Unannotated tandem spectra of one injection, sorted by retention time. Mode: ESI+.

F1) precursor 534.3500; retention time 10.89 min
472.177 [102]
474.190 [51]
480.582 [44]
488.140 [58]
489.123 [50]
490.145 [156]
491.256 [73]
498.138 [137]
499.181 [142]
502.166 [42]
507.290 [42]
516.122 [999]
517.120 [813]
524.884 [102]

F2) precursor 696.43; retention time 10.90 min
441.061 [28]
591.433 [26]
634.388 [33]
635.293 [74]
642.144 [27]
652.267 [60]
660.154 [60]
661.034 [94]
674.082 [28]
677.946 [306]
678.448 [111]
679.181 [999]
686.568 [33]
687.351 [50]

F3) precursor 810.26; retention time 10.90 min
414.103 [110]
587.174 [102]
639.556 [111]
658.810 [108]
723.023 [112]
727.473 [107]
765.900 [173]
773.971 [115]
774.903 [333]
778.857 [103]
783.526 [97]
791.578 [643]
792.216 [999]
793.048 [254]

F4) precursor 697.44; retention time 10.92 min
440.711 [25]
441.749 [23]
530.180 [21]
592.156 [27]
635.363 [42]
636.203 [20]
643.261 [30]
651.257 [33]
653.291 [126]
661.048 [58]
662.281 [56]
679.149 [412]
680.191 [999]
688.318 [21]

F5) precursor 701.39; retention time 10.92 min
513.214 [44]
542.522 [36]
573.377 [50]
619.125 [38]
640.193 [43]
647.053 [48]
655.184 [38]
657.113 [191]
665.518 [136]
669.296 [40]
682.557 [68]
683.196 [999]
684.217 [143]
691.652 [60]

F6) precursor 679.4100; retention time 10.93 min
591.211 [52]
611.033 [54]
616.956 [88]
617.495 [57]
619.222 [87]
622.182 [58]
635.298 [169]
636.305 [65]
643.137 [167]
643.987 [100]
660.346 [71]
661.174 [999]
662.117 [266]
670.022 [83]

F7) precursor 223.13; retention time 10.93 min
153.088 [46]
162.966 [132]
165.104 [60]
176.997 [229]
177.966 [55]
179.036 [44]
180.077 [45]
181.060 [86]
187.034 [58]
191.006 [42]
195.004 [148]
204.139 [56]
205.050 [999]
206.041 [88]

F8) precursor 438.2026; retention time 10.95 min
242.153 [54]
260.138 [84]
322.142 [15]
340.258 [234]
341.221 [41]
358.131 [24]
376.185 [999]
377.211 [143]
394.085 [29]
402.139 [18]
408.220 [15]
419.226 [31]
420.176 [171]
421.105 [55]

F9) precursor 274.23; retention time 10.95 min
113.982 [395]
114.910 [235]
128.134 [34]
160.174 [45]
161.182 [41]
182.117 [78]
183.139 [197]
214.125 [263]
215.088 [999]
225.251 [75]
228.000 [63]
230.168 [49]
256.028 [346]
257.080 [184]

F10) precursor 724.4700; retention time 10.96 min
309.051 [85]
635.279 [61]
662.233 [115]
670.285 [78]
671.057 [75]
678.324 [108]
679.203 [999]
680.184 [137]
680.938 [75]
688.733 [191]
705.715 [87]
706.233 [888]
707.122 [338]
715.425 [59]

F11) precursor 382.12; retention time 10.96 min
201.089 [120]
219.176 [131]
236.173 [112]
254.103 [102]
320.190 [60]
322.263 [57]
329.005 [80]
336.118 [100]
337.124 [55]
338.151 [80]
345.910 [102]
347.028 [94]
364.123 [999]
365.094 [168]

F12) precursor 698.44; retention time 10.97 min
570.929 [47]
593.570 [52]
618.461 [44]
619.232 [67]
637.229 [76]
645.143 [51]
654.313 [109]
655.264 [50]
662.310 [197]
663.076 [88]
680.179 [907]
681.146 [999]
688.869 [59]
689.557 [78]

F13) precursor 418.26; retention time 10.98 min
220.265 [77]
258.147 [54]
320.237 [84]
354.198 [56]
356.251 [61]
372.156 [322]
373.144 [115]
374.146 [191]
375.225 [44]
382.089 [86]
382.911 [57]
390.359 [50]
400.195 [999]
401.112 [308]

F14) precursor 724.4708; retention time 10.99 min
617.291 [72]
663.338 [95]
665.468 [84]
679.304 [125]
679.981 [193]
680.512 [166]
681.338 [135]
688.950 [232]
689.820 [94]
693.035 [84]
697.830 [98]
707.061 [999]
708.059 [460]
716.656 [81]

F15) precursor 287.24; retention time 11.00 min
85.922 [19]
124.946 [146]
141.971 [999]
205.180 [14]
214.110 [139]
230.989 [25]
241.138 [19]
242.114 [13]
243.075 [22]
251.059 [12]
256.191 [13]
259.175 [12]
269.121 [119]
270.065 [45]

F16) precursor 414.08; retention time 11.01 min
186.046 [44]
208.135 [86]
226.088 [129]
240.261 [42]
268.153 [866]
286.163 [290]
335.918 [78]
353.979 [146]
370.144 [49]
378.126 [41]
379.115 [43]
395.211 [125]
396.093 [999]
397.022 [76]

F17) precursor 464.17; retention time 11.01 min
289.132 [230]
400.224 [53]
417.245 [267]
418.111 [66]
419.076 [84]
420.206 [175]
427.430 [65]
428.074 [162]
428.995 [119]
432.070 [60]
445.232 [430]
446.168 [999]
447.169 [257]
454.708 [87]

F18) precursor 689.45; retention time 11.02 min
571.119 [47]
626.975 [103]
628.232 [56]
635.826 [51]
644.165 [64]
645.247 [212]
646.224 [85]
653.072 [174]
653.667 [101]
657.255 [95]
670.760 [94]
671.332 [999]
672.296 [144]
680.071 [105]

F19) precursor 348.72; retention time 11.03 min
259.201 [56]
277.224 [98]
285.104 [55]
287.110 [59]
302.144 [159]
303.118 [229]
304.147 [132]
305.207 [102]
316.135 [64]
317.274 [51]
330.200 [999]
331.124 [965]
332.013 [74]
340.160 [549]

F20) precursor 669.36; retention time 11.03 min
582.180 [39]
587.984 [46]
589.247 [87]
607.305 [91]
623.230 [67]
625.395 [198]
626.417 [96]
633.214 [150]
634.235 [56]
636.977 [118]
650.550 [119]
651.271 [999]
652.224 [271]
659.800 [59]

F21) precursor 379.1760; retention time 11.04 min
294.277 [34]
315.298 [33]
317.151 [40]
333.114 [106]
334.213 [61]
335.099 [84]
336.249 [39]
342.205 [33]
343.145 [141]
347.192 [54]
351.068 [39]
360.352 [204]
361.179 [999]
362.073 [148]

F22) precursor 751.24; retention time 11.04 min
617.141 [53]
683.274 [94]
687.626 [45]
698.353 [37]
707.182 [104]
707.982 [56]
708.736 [70]
714.330 [49]
715.257 [123]
716.092 [38]
732.241 [68]
732.771 [153]
733.305 [999]
734.277 [79]

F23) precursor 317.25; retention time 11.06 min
115.963 [241]
127.978 [80]
130.074 [80]
155.961 [75]
158.025 [999]
160.001 [75]
225.160 [39]
251.151 [106]
257.202 [482]
258.105 [173]
271.102 [47]
287.206 [35]
299.064 [304]
300.119 [82]

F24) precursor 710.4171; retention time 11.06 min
322.914 [52]
648.222 [58]
649.346 [46]
665.276 [63]
666.369 [146]
674.307 [114]
675.280 [104]
678.837 [44]
685.977 [43]
686.804 [39]
691.591 [78]
692.194 [691]
693.167 [999]
701.396 [149]

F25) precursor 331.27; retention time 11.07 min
112.000 [86]
146.057 [87]
169.108 [105]
239.222 [77]
251.127 [336]
257.213 [999]
258.218 [131]
275.182 [348]
283.121 [263]
285.204 [106]
287.105 [75]
300.231 [119]
313.008 [775]
314.093 [415]

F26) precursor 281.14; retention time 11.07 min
148.996 [66]
151.112 [41]
201.172 [55]
203.127 [45]
209.178 [40]
217.093 [85]
219.121 [327]
221.000 [105]
235.184 [123]
237.131 [63]
245.095 [402]
253.156 [54]
263.104 [999]
263.945 [125]

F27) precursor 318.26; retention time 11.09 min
115.969 [126]
117.039 [108]
158.074 [615]
159.061 [452]
252.201 [121]
258.139 [496]
259.115 [189]
272.063 [425]
274.064 [125]
282.145 [70]
288.313 [100]
290.117 [76]
300.174 [999]
301.045 [359]

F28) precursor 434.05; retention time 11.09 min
201.092 [23]
288.106 [137]
328.883 [27]
371.039 [21]
388.094 [48]
389.221 [35]
390.190 [24]
397.217 [30]
398.275 [36]
399.105 [26]
415.190 [190]
415.947 [999]
416.954 [65]
424.859 [22]

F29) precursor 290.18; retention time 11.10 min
202.167 [43]
204.093 [62]
206.025 [58]
228.201 [75]
232.084 [71]
234.247 [48]
244.135 [237]
245.220 [61]
246.064 [84]
248.045 [87]
254.054 [64]
262.062 [109]
272.043 [999]
273.155 [307]

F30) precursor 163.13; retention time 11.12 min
54.918 [13]
88.896 [319]
91.018 [20]
100.969 [88]
106.915 [999]
120.958 [75]
121.877 [34]
132.965 [350]
135.061 [76]
145.125 [89]

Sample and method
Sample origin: Ircinia campana
Acquired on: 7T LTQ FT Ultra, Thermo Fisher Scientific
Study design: Dissolved organic matter in reef seawater was profiled to test how sponge metabolism changes its composition. Seawater entering (inhalant) and exiting (exhalent) two Caribbean sponge species was compared with off reef seawater.
Setting: near-shore hard bottom reef
Treatment: inhalant reef water
Material: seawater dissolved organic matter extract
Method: reverse phase LC, positive ESI, FT-ICR
Data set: MetaboLights MTBLS281 - GNPS Sponge exhalent seawater contains a unique chemical profile of dissolved organic matter
Accession: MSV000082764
